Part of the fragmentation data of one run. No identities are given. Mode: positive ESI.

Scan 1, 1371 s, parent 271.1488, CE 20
55.053   999
114.890   138
132.904   676
149.906   830
165.896   353
213.267   138
217.891   138
255.250   799
269.021   138

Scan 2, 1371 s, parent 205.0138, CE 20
55.934   999
60.040   310
96.015   310
125.865   310
132.148   310
142.835   310

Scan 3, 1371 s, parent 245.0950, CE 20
104.948   902
125.028   219
131.046   999
136.109   219
160.034   219
171.077   950
177.195   219

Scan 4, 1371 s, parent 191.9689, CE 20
55.614   95
55.934   999
72.936   358
82.107   95
88.197   95
120.465   95
150.351   95
163.215   95
176.610   95

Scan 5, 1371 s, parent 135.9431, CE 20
40.017   999
43.748   225
43.940   225
82.657   225
92.584   225
101.715   225

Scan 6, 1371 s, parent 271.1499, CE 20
45.033   999
55.934   169
62.956   58
90.901   285
91.054   221
92.875   58
150.932   117
178.905   292
198.165   58
228.945   156
252.161   58
254.244   272

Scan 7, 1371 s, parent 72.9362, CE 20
43.262   155
55.643   155
55.790   155
55.934   568
61.198   172
72.935   999

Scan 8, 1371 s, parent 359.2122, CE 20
77.955   130
103.005   565
103.867   130
122.970   319
139.952   492
156.190   130
317.368   130
318.877   130
327.762   130
341.132   840
359.215   999

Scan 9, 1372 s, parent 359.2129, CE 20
61.038   943
69.027   250
80.080   250
107.098   250
152.925   971
181.161   250
184.943   999
185.819   250
198.823   999
204.878   555
231.758   250
298.912   694
332.244   250
338.346   250

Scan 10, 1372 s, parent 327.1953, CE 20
45.032   949
51.071   225
55.935   924
91.920   225
102.964   225
104.040   774
133.082   799
163.035   874
210.946   999
214.909   225
224.942   849
250.885   575
252.950   225

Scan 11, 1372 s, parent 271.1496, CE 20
71.959   243
79.897   243
131.027   243
166.953   999
186.862   243
246.972   243
254.246   918

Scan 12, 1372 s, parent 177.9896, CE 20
48.043   117
55.054   234
55.934   558
78.999   519
103.007   999

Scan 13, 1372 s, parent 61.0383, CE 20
40.687   310
44.978   999
50.166   310
58.607   310

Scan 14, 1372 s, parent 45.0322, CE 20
42.033   999

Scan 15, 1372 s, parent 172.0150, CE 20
52.725   225
57.069   999
63.632   225
70.959   924
78.724   225
108.665   225
123.042   225
128.388   225
145.356   225

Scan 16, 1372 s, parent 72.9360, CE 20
52.645   63
55.934   999
55.951   370
62.411   63
72.938   230

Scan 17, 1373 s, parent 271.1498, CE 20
46.064   690
52.056   164
105.022   164
105.858   164
128.928   944
139.007   999
150.909   781
150.965   599
159.971   472
168.942   854
254.244   654
271.149   963

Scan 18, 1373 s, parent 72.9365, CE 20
42.350   87
47.242   87
55.934   999
61.688   87
70.021   87
72.936   737

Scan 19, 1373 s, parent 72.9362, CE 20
43.932   69
55.934   999
57.718   69

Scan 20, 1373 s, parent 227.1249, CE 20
120.903   999
144.161   999
213.859   999
217.761   999

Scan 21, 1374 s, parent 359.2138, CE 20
42.070   187
45.033   728
45.067   416
81.053   187
91.923   187
104.062   187
109.099   999
185.910   354
198.143   187
227.948   562
245.955   541
256.090   666
262.899   312
264.104   416
266.044   187
267.963   458
292.185   187
307.738   187

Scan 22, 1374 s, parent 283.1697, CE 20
45.033   999
46.063   77
55.019   114
55.054   118
56.934   167
57.070   139
71.083   176
89.057   195
103.260   28
110.627   28
119.004   247
132.902   161
186.931   56
188.198   31
197.978   108
221.972   77
239.016   133
247.235   111

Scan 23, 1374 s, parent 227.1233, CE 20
45.033   999
79.925   92
123.129   92
169.115   92

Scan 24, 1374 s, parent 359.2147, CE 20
51.944   191
70.941   999
71.086   978
204.967   191
209.936   872
218.824   701
220.931   914
281.975   510
322.801   191
353.339   191

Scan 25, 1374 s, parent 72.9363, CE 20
41.356   225
44.990   225
55.934   375
72.939   999

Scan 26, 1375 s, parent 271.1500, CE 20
44.012   999
55.934   716
71.047   782
90.902   450
100.991   150
116.099   150
130.976   666
133.968   466
134.920   566
149.009   699
150.913   666
170.163   150
177.911   583
247.051   150
254.248   982
255.240   899

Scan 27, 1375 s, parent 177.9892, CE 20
53.045   237
56.964   736
72.937   579
94.130   237
106.070   710
125.958   999
162.105   237
173.128   237

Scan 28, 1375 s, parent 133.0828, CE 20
45.033   852
49.810   132
51.096   132
55.933   999
56.320   132
56.577   132
57.163   132
81.243   132
86.255   147

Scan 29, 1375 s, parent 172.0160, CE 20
40.501   230
56.821   230
71.927   999
72.826   230
78.635   230
85.525   230
92.273   230
92.282   230
99.847   230
100.792   230
152.354   230
156.306   230
161.176   230
163.023   230

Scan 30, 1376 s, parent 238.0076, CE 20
43.032   314
45.034   999
45.043   354
47.510   52
56.964   436
57.177   52
60.002   285
67.880   52
72.936   134
89.058   203
93.360   52
99.417   52
131.001   203
149.960   180
164.981   267
165.003   267
165.046   203
177.988   476

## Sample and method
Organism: Homo sapiens
Acquired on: Bruker TIMS tof MS
Extract: FASP filtrate
Material: urine
Sample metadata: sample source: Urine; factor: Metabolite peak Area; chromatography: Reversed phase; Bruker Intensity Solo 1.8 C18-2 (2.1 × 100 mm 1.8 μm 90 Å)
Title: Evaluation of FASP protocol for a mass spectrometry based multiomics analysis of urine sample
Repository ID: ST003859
